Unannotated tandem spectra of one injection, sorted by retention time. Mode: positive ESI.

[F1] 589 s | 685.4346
productMz <- c(685.4340)
height <- c(999)

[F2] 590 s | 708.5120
productMz <- c(184.0765, 439.1983, 440.2146, 495.2679, 496.2709, 497.2760, 551.3255, 552.3338, 607.3902, 608.3976, 609.4048, 663.4496, 664.4507, 705.5491)
height <- c(90, 223, 78, 920, 301, 99, 999, 263, 708, 297, 87, 434, 180, 79)

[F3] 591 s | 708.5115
productMz <- c(184.0743, 200.9563, 226.9558, 439.1986, 495.2669, 496.2707, 551.3323, 552.3292, 607.3934, 608.3974, 663.4456, 664.4484, 706.5195, 708.5151)
height <- c(173, 110, 75, 183, 999, 255, 812, 316, 627, 310, 334, 172, 75, 99)

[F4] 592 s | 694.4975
productMz <- c(158.9696, 200.9549, 216.9246, 226.9555, 438.3136, 439.1875, 495.2595, 496.2672, 551.3261, 552.3209, 607.3866, 608.3915, 663.4520, 664.4607)
height <- c(99, 153, 91, 238, 95, 170, 612, 269, 999, 230, 420, 262, 284, 94)

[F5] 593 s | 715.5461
productMz <- c(95.0904, 111.0450, 212.0970, 243.9454, 301.2082, 310.9105, 511.4105, 588.5536, 589.3995, 589.4724, 676.5488, 712.5455, 713.5828, 715.5413)
height <- c(39, 48, 46, 45, 34, 36, 36, 40, 39, 110, 60, 77, 211, 999)

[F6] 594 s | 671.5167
productMz <- c(111.1171, 179.0655, 196.1048, 227.1784, 361.2319, 408.2949, 605.4014, 605.5052, 668.5313, 668.5707, 669.3316, 669.4646, 669.5447, 671.5212)
height <- c(21, 25, 19, 18, 18, 23, 18, 47, 23, 21, 19, 41, 90, 999)

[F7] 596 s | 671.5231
productMz <- c(200.9507, 391.2834, 601.5171, 605.4836, 615.4588, 668.4379, 668.5077, 668.5551, 668.6147, 669.4458, 669.5137, 669.5707, 669.6212, 671.5228)
height <- c(38, 25, 29, 38, 25, 26, 30, 51, 37, 48, 59, 104, 34, 999)

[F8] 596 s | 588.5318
productMz <- c(95.0921, 135.0091, 158.9691, 226.9552, 261.1046, 544.4839, 544.5538, 546.4919, 549.4172, 585.4813, 585.5224, 586.4129, 586.4971, 586.5297)
height <- c(323, 381, 512, 312, 436, 464, 467, 340, 361, 831, 402, 368, 999, 718)

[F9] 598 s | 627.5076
productMz <- c(158.9694, 216.9233, 226.9539, 311.2923, 340.3546, 357.2759, 624.4788, 624.5076, 624.6403, 625.4053, 625.4497, 625.5369, 625.6124, 627.4984)
height <- c(87, 103, 200, 181, 127, 179, 59, 91, 131, 57, 84, 170, 100, 999)

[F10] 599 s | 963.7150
productMz <- c(158.9629, 216.9231, 226.9504, 299.1843, 301.0889, 301.1364, 336.9275, 352.1995, 362.9145, 542.4832, 666.4260, 685.4249, 725.5757, 963.7119)
height <- c(101, 142, 244, 181, 38, 47, 41, 38, 45, 36, 36, 72, 73, 999)

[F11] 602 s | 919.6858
productMz <- c(158.9687, 216.9321, 226.9531, 309.2660, 336.9371, 351.0675, 351.0891, 848.5447, 848.6703, 849.6686, 850.6646, 917.6237, 917.7351, 919.6859)
height <- c(83, 64, 320, 65, 53, 50, 73, 67, 338, 205, 118, 127, 47, 999)

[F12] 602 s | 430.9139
productMz <- c(111.0872, 124.0885, 158.9657, 161.0201, 167.9906, 226.8992, 226.9493, 428.4306, 429.2953, 429.3420)
height <- c(44, 44, 999, 76, 110, 54, 346, 69, 42, 49)

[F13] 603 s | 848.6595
productMz <- c(135.0087, 144.1228, 158.9612, 184.0727, 185.0866, 216.9183, 226.9123, 226.9526, 336.9377, 464.4934, 641.5226, 845.6248, 846.6578, 848.6584)
height <- c(62, 52, 76, 83, 54, 95, 96, 424, 52, 53, 52, 100, 66, 999)

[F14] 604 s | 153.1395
productMz <- c(113.0971, 127.0560, 153.1433)
height <- c(55, 160, 999)

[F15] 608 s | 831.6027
productMz <- c(158.9667, 184.0737, 200.9562, 216.9228, 218.9229, 226.9514, 267.0858, 294.9367, 301.1425, 336.8979, 553.4065, 719.4859, 829.6638, 831.6017)
height <- c(196, 124, 128, 332, 119, 611, 103, 131, 316, 131, 131, 149, 170, 999)

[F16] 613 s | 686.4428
productMz <- c(135.0034, 216.9160, 226.9464, 615.5012, 617.5139, 618.5145, 619.5021, 666.5807, 683.5273, 683.5604, 684.4062, 684.4436, 684.5563, 686.4357)
height <- c(59, 66, 63, 75, 288, 136, 91, 68, 65, 92, 63, 105, 89, 999)

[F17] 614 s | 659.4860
productMz <- c(135.0097, 218.9196, 226.9538, 302.2244, 583.5118, 591.3894, 591.4976, 592.3292, 592.5022, 593.4893, 656.4800, 656.5627, 657.5471, 657.5859)
height <- c(62, 65, 84, 66, 92, 119, 999, 74, 614, 99, 68, 121, 204, 256)

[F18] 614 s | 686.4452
productMz <- c(226.1351, 226.9473, 359.0269, 429.0706, 617.4012, 617.5074, 618.5178, 619.5187, 644.5558, 683.5047, 683.5810, 684.5430, 684.5823, 686.4397)
height <- c(51, 55, 100, 55, 88, 614, 295, 141, 68, 60, 63, 126, 175, 999)

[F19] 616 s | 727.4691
productMz <- c(146.9848, 542.4724, 542.4955, 543.4942, 591.4704, 591.5040, 592.4940, 666.4664, 667.4839, 668.4813, 685.3630, 685.4345, 686.4388, 725.5496)
height <- c(222, 399, 466, 268, 426, 588, 287, 267, 110, 102, 231, 999, 530, 188)

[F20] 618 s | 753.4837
productMz <- c(158.9628, 200.9528, 216.9192, 226.9558, 617.3943, 617.4342, 617.5109, 618.5054, 619.4800, 619.5217, 685.4612, 750.5454, 750.6636, 751.6199)
height <- c(99, 43, 55, 121, 102, 140, 999, 377, 45, 90, 41, 43, 60, 107)

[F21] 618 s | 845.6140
productMz <- c(158.9684, 184.0820, 226.9550, 279.0766, 297.0963, 673.4485, 733.4803, 734.4855, 785.4999, 785.5789, 842.6439, 843.5367, 843.6678, 845.6074)
height <- c(279, 90, 225, 134, 336, 79, 119, 96, 111, 160, 227, 95, 140, 999)

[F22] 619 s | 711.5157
productMz <- c(164.9234, 226.9442, 254.1423, 278.2688, 327.2316, 335.2100, 643.5227, 644.4041, 644.5334, 645.5389, 667.5666, 708.5781, 709.4808, 709.5664)
height <- c(46, 82, 33, 31, 52, 39, 999, 56, 474, 123, 45, 61, 40, 162)

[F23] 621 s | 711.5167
productMz <- c(200.9467, 226.9559, 327.2307, 495.2654, 643.4030, 643.5276, 644.5306, 645.5432, 708.4365, 708.5369, 708.5969, 709.4130, 709.5089, 709.5890)
height <- c(125, 92, 48, 68, 44, 999, 392, 158, 53, 88, 48, 51, 79, 88)

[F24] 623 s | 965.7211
productMz <- c(216.9216, 226.9489, 270.9777, 294.9391, 309.2726, 310.2742, 324.9062, 352.8898, 362.9211, 420.8655, 430.9084, 832.6549, 962.7839, 965.7251)
height <- c(56, 106, 66, 34, 41, 35, 24, 28, 50, 27, 31, 98, 26, 999)

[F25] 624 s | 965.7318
productMz <- c(158.9544, 216.8965, 216.9295, 226.9537, 294.9427, 310.2788, 352.8933, 362.8897, 420.8862, 685.4606, 832.6285, 832.6728, 963.6899, 965.7321)
height <- c(38, 36, 29, 99, 25, 36, 22, 22, 31, 26, 29, 36, 25, 999)

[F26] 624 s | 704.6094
productMz <- c(158.9668, 184.0215, 184.0745, 185.0798, 226.9530, 362.9199, 658.5495, 701.5124, 701.5641, 701.6277, 702.4841, 702.5853, 702.6514, 704.6199)
height <- c(64, 39, 999, 126, 548, 73, 47, 63, 79, 38, 38, 44, 50, 382)

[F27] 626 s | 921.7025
productMz <- c(158.9644, 216.9151, 226.9525, 235.9443, 309.2759, 362.9209, 498.8888, 514.8693, 542.4951, 582.3238, 650.3045, 725.5598, 726.5635, 921.7090)
height <- c(52, 37, 232, 27, 37, 29, 31, 31, 59, 79, 33, 33, 27, 999)

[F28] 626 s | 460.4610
productMz <- c(132.9954, 150.1007, 158.9604, 164.1224, 179.1474, 191.0387, 226.9558, 254.9914, 458.2578, 458.4202, 458.4653, 460.4627)
height <- c(35, 69, 55, 40, 35, 36, 42, 49, 37, 74, 151, 999)

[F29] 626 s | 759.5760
productMz <- c(158.9688, 200.9493, 216.9277, 218.9294, 226.9563, 517.3131, 535.3163, 647.4503, 648.4232, 690.6136, 756.6553, 757.6270, 757.6777, 759.5795)
height <- c(37, 35, 67, 39, 190, 34, 43, 231, 64, 35, 29, 57, 39, 999)

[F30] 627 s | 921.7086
productMz <- c(134.9999, 200.9450, 216.9194, 226.9142, 226.9494, 309.2878, 362.9390, 582.2911, 582.3301, 583.3268, 718.2988, 719.2917, 919.6818, 921.7033)
height <- c(27, 24, 34, 27, 131, 23, 22, 47, 58, 28, 36, 27, 22, 999)

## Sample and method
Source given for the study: animalia
MS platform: maXis
Preparation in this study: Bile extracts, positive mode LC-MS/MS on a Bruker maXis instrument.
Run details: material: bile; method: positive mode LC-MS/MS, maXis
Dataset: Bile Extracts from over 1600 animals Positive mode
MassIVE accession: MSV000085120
